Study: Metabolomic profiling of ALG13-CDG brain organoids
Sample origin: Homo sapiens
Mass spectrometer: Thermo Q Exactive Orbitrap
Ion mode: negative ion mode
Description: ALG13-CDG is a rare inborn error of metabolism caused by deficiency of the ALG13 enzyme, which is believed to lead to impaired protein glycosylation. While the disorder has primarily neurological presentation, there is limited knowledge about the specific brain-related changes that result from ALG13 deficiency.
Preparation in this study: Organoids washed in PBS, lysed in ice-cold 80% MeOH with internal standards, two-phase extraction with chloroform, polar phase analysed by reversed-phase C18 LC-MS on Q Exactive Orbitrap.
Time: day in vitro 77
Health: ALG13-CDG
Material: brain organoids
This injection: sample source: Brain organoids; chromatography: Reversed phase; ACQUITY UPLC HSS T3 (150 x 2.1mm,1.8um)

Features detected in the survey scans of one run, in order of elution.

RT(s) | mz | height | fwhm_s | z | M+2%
874 | 232.028 | 8.3e5 | 12 | - | -
875 | 115.004 | 1.2e7 | 15 | 1 | 1
875 | 159.030 | 3.2e6 | 17 | 1 | -
875 | 71.014 | 6.9e5 | 17 | - | -
875 | 173.009 | 1.1e6 | 24 | - | -
876 | 131.071 | 1.9e6 | 34 | - | -
877 | 116.929 | 1.6e7 | 13 | - | -
877 | 96.960 | 9.5e6 | 5 | - | -
877 | 136.077 | 5.6e5 | 178 | - | -
877 | 130.051 | 1.6e7 | 10 | 1 | 1
877 | 215.995 | 1.9e6 | 8 | 1 | -
878 | 88.041 | 1.6e6 | 14 | - | -
878 | 138.971 | 7.3e5 | 17 | - | -
878 | 201.077 | 5.9e5 | 23 | - | -
878 | 96.960 | 1.8e7 | 2 | - | -
879 | 294.938 | 7.7e5 | 10 | 1 | -
880 | 293.938 | 6.7e6 | 10 | 1 | 4
880 | 190.036 | 5.8e5 | 15 | - | -
881 | 188.093 | 4.4e6 | 12 | 1 | -
884 | 291.980 | 3.4e6 | 10 | 1 | 9
884 | 147.030 | 3.1e6 | 5 | - | -
884 | 212.075 | 1.4e7 | 29 | - | -
885 | 259.839 | 2.7e6 | 8 | - | -
885 | 178.963 | 1.1e6 | 16 | - | -
885 | 194.928 | 1.6e7 | 10 | - | -
885 | 196.923 | 1.5e6 | 10 | - | -
885 | 97.960 | 6.9e5 | 12 | - | -
886 | 216.909 | 3.7e6 | 14 | - | -
886 | 177.041 | 8.4e5 | 20 | - | -
886 | 98.956 | 4.6e6 | 12 | - | -
886 | 196.885 | 2.5e6 | 14 | - | -
886 | 98.964 | 8.2e5 | 12 | - | -
886 | 118.942 | 7.1e5 | 18 | - | -
888 | 141.017 | 1.3e7 | 2 | - | -
888 | 218.067 | 1.3e6 | 13 | 1 | -
889 | 147.030 | 2.9e6 | 12 | - | -
889 | 141.056 | 1.7e6 | 27 | - | -
889 | 116.929 | 1.5e7 | 5 | - | -
889 | 153.056 | 7.5e6 | 12 | - | -
891 | 204.051 | 2.9e6 | 14 | - | -
891 | 172.025 | 1.8e6 | 13 | - | -
891 | 109.066 | 1.1e6 | 26 | 1 | -
891 | 275.017 | 5.7e5 | 18 | - | -
892 | 212.075 | 1.3e7 | 2 | - | -
893 | 282.953 | 7.1e6 | 11 | 1 | -
893 | 133.014 | 1.5e7 | 3 | - | -
893 | 558.066 | 2.7e6 | 14 | 1 | -
893 | 116.983 | 2.0e6 | 23 | - | -
894 | 115.040 | 1.1e7 | 3 | - | -
894 | 130.944 | 8.9e6 | 2 | - | -
894 | 153.056 | 7.9e6 | 3 | 1 | -
894 | 214.181 | 4.9e6 | 63 | 1 | -
894 | 159.066 | 1.7e6 | 35 | 1 | -
894 | 96.962 | 5.7e5 | 8 | - | -
895 | 113.061 | 1.4e6 | 25 | - | -
895 | 168.991 | 6.2e6 | 3 | - | -
896 | 266.958 | 1.6e6 | 7 | - | -
896 | 200.859 | 5.4e5 | 50 | - | -
896 | 115.040 | 9.3e6 | 6 | - | -
896 | 205.035 | 2.4e6 | 22 | - | -
897 | 153.056 | 6.9e6 | 10 | - | -
897 | 78.959 | 1.3e6 | 41 | - | -
898 | 168.991 | 7.2e6 | 11 | 1 | -
898 | 284.911 | 2.5e6 | 14 | - | -
898 | 171.066 | 1.2e6 | 39 | 1 | -
898 | 156.067 | 1.2e6 | 29 | - | -
898 | 138.980 | 7.3e5 | 30 | - | -
898 | 284.111 | 5.5e5 | 21 | - | -
899 | 155.072 | 6.8e6 | 19 | - | -
899 | 274.981 | 5.5e5 | 13 | - | -
899 | 212.075 | 1.4e7 | 7 | - | -
899 | 268.916 | 1.3e6 | 9 | 1 | -
900 | 88.988 | 7.8e6 | 27 | - | -
900 | 333.091 | 6.4e5 | 11 | 1 | -
900 | 280.159 | 2.3e6 | 31 | - | -
901 | 370.978 | 6.3e5 | 12 | - | -
902 | 116.929 | 1.6e7 | 12 | - | -
902 | 147.030 | 2.8e6 | 3 | - | -
902 | 206.968 | 1.2e6 | 20 | - | -
902 | 111.082 | 4.4e6 | 34 | - | -
903 | 127.077 | 4.9e6 | 85 | - | -
903 | 402.995 | 2.8e6 | 18 | 1 | -
903 | 156.075 | 6.5e5 | 35 | - | -
904 | 173.082 | 6.8e6 | 35 | 1 | -
904 | 119.035 | 5.3e6 | 66 | - | -
904 | 108.996 | 1.2e6 | 54 | - | -
906 | 133.014 | 1.6e7 | 11 | - | -
906 | 155.072 | 7.6e6 | 21 | - | -
906 | 147.030 | 3.0e6 | 15 | - | -
907 | 200.129 | 1.3e6 | 61 | 1 | -
907 | 130.944 | 9.5e6 | 5 | - | -
907 | 129.092 | 8.5e5 | 29 | - | -
910 | 130.944 | 1.0e7 | 2 | - | -
910 | 169.012 | 7.0e5 | 51 | - | -
911 | 133.014 | 1.4e7 | 15 | - | -
912 | 130.944 | 1.0e7 | 3 | - | -
912 | 97.030 | 6.1e5 | 16 | - | -
913 | 185.009 | 4.0e6 | 16 | 1 | -
915 | 116.929 | 1.6e7 | 12 | - | -
915 | 158.893 | 6.4e5 | 119 | - | -
915 | 223.020 | 1.4e6 | 49 | - | -
915 | 161.082 | 7.5e5 | 34 | - | -
915 | 99.007 | 6.2e5 | 49 | - | -
916 | 130.944 | 1.1e7 | 6 | - | -
916 | 175.098 | 7.8e6 | 29 | - | -
916 | 155.002 | 5.7e6 | 86 | - | -
916 | 119.035 | 4.9e6 | 13 | - | -
916 | 172.958 | 1.7e6 | 44 | - | -
916 | 113.022 | 1.4e6 | 54 | - | -
917 | 145.087 | 1.0e7 | 10 | - | -
920 | 116.929 | 1.6e7 | 13 | - | -
920 | 147.030 | 2.8e6 | 60 | - | -
920 | 130.944 | 1.1e7 | 7 | - | -
921 | 176.101 | 6.3e5 | 28 | - | -
922 | 145.087 | 1.4e7 | 5 | - | -
922 | 208.134 | 2.6e6 | 95 | - | -
925 | 133.014 | 1.2e7 | 6 | - | -
926 | 165.019 | 1.1e6 | 15 | 1 | 8
927 | 119.035 | 4.7e6 | 6 | - | -
927 | 178.973 | 8.1e5 | 49 | - | -
928 | 130.944 | 1.1e7 | 3 | - | -
929 | 133.014 | 1.0e7 | 2 | - | -
931 | 143.035 | 7.0e6 | 6 | - | -
932 | 145.087 | 1.8e7 | 2 | 1 | 1
934 | 143.035 | 9.6e6 | 3 | - | -
934 | 145.087 | 1.7e7 | 6 | - | -
936 | 143.035 | 1.2e7 | 2 | - | -
936 | 130.944 | 1.1e7 | 9 | - | -
936 | 133.014 | 1.0e7 | 13 | - | -
936 | 119.035 | 5.1e6 | 13 | - | -
938 | 173.009 | 8.1e6 | 8 | - | -
940 | 143.035 | 1.4e7 | 5 | 1 | -
940 | 129.020 | 2.8e6 | 19 | 1 | -
940 | 210.150 | 7.7e5 | 49 | - | -
941 | 116.929 | 1.7e7 | 18 | - | -
941 | 212.075 | 1.5e7 | 41 | - | -
941 | 200.093 | 4.6e6 | 19 | 1 | -
941 | 99.045 | 3.2e6 | 23 | - | -
941 | 186.114 | 1.5e6 | 27 | 1 | -
941 | 158.082 | 1.0e6 | 48 | 1 | -
941 | 143.035 | 1.3e7 | 4 | 1 | -
943 | 143.035 | 1.3e7 | 5 | - | -
943 | 130.944 | 1.0e7 | 5 | - | -
943 | 173.009 | 7.1e6 | 10 | - | -
944 | 664.118 | 1.7e6 | 12 | 1 | 5
948 | 141.017 | 1.5e7 | 3 | - | -
948 | 116.929 | 1.6e7 | 3 | - | -
948 | 133.014 | 9.4e6 | 3 | - | -
948 | 191.020 | 6.7e6 | 5 | - | -
949 | 426.022 | 1.5e7 | 19 | 1 | 2
949 | 212.075 | 1.3e7 | 12 | - | -
949 | 448.004 | 9.9e5 | 20 | - | -
949 | 266.900 | 9.5e5 | 12 | - | -
949 | 440.133 | 9.1e5 | 13 | 1 | -
950 | 174.023 | 3.9e6 | 12 | - | -
950 | 206.049 | 6.8e5 | 12 | - | -
950 | 219.563 | 5.7e5 | 15 | - | -
950 | 78.959 | 1.0e6 | 23 | - | -
952 | 121.030 | 6.9e6 | 5 | - | -
952 | 166.975 | 2.2e6 | 15 | - | -
952 | 99.082 | 5.8e5 | 34 | - | -
952 | 142.051 | 6.8e6 | 4 | - | -
952 | 156.075 | 6.5e5 | 22 | - | -
953 | 378.097 | 9.3e5 | 11 | 1 | -
953 | 339.991 | 5.7e5 | 19 | - | -
953 | 130.944 | 9.2e6 | 4 | - | -
954 | 142.051 | 8.0e6 | 5 | 1 | -
954 | 143.035 | 5.7e6 | 6 | - | -
954 | 119.035 | 5.0e6 | 3 | - | -
955 | 133.014 | 9.4e6 | 5 | - | -
955 | 174.077 | 1.3e6 | 12 | 1 | -
956 | 212.075 | 1.3e7 | 5 | - | -
957 | 116.929 | 1.5e7 | 3 | - | -
958 | 141.017 | 1.4e7 | 2 | - | -
958 | 268.119 | 7.0e6 | 19 | 1 | -
959 | 119.035 | 4.8e6 | 8 | - | -
960 | 141.017 | 1.4e7 | 5 | - | -
960 | 101.061 | 1.1e6 | 50 | - | -
960 | 286.239 | 5.6e5 | 46 | - | -
961 | 338.988 | 9.1e6 | 19 | - | -
961 | 130.944 | 1.0e7 | 8 | - | -
961 | 360.970 | 7.7e5 | 20 | - | -
964 | 203.033 | 2.6e6 | 16 | 1 | -
964 | 212.075 | 1.4e7 | 16 | - | -
964 | 122.033 | 9.6e6 | 6 | 1 | -
964 | 184.098 | 6.4e5 | 89 | - | -
966 | 111.009 | 3.1e6 | 24 | - | -
966 | 193.024 | 9.5e5 | 27 | - | -
967 | 133.014 | 8.0e6 | 3 | - | -
967 | 119.035 | 4.4e6 | 3 | - | -
967 | 130.944 | 1.0e7 | 3 | - | -
969 | 175.061 | 1.3e7 | 17 | 1 | 1
969 | 133.014 | 8.6e6 | 19 | - | -
970 | 119.035 | 4.9e6 | 3 | - | -
971 | 116.929 | 1.6e7 | 12 | - | -
971 | 141.017 | 1.4e7 | 3 | - | -
971 | 130.944 | 1.1e7 | 8 | - | -
974 | 141.017 | 1.6e7 | 22 | - | -
974 | 172.098 | 4.0e6 | 20 | 1 | -
974 | 155.002 | 3.8e6 | 281 | 1 | -
